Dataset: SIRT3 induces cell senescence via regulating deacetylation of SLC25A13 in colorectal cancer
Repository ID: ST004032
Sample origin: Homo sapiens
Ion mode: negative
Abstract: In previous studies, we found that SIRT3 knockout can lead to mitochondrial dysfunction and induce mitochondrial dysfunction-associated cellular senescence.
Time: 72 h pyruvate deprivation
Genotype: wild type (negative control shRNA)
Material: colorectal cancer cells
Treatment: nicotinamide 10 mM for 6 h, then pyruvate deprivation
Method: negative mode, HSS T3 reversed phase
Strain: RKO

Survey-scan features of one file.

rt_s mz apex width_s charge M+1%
639 156.0284 3.3e5 70 - -
639 153.8667 2.9e5 33 - -
639 113.0589 2.0e5 83 - -
639 85.0276 1.5e5 19 - -
640 464.3129 8.9e5 49 1 30
640 657.3875 6.2e5 11 1 35
640 884.5341 5.5e5 78 - -
640 96.8359 3.7e5 8 - -
640 154.9887 3.1e5 4 - -
640 285.2058 3.1e5 13 - -
641 443.1692 1.9e6 6 1 28
641 489.1748 1.6e6 6 1 31
641 540.3637 2.4e5 6 - -
641 676.3026 1.6e5 14 - -
642 183.0030 6.4e5 6 - -
642 151.0382 3.7e5 8 - -
643 557.3183 1.6e6 34 1 27
643 229.1430 9.9e5 6 - -
643 609.3191 6.3e5 29 1 23
643 532.2959 6.0e5 26 1 42
643 536.2065 2.5e5 46 - -
643 887.5534 2.1e5 74 - -
644 152.0334 7.2e5 6 - -
644 387.2848 6.9e5 5 - -
644 475.1955 5.4e5 6 - -
644 931.6125 5.2e5 34 - -
644 540.3719 4.7e5 31 1 27
644 688.2584 4.5e5 21 1 32
644 129.9738 3.9e5 35 - -
644 366.2033 2.3e5 4 - -
644 351.2162 1.6e5 15 - -
644 973.6223 1.6e5 34 - -
645 256.1905 6.2e5 5 - -
645 578.3563 3.0e5 22 - -
645 345.2268 2.9e5 8 - -
645 353.2316 2.8e5 14 - -
645 182.0078 2.3e5 25 - -
645 135.0830 2.0e5 25 - -
645 760.4774 1.9e5 14 - -
645 327.2163 1.9e5 32 - -
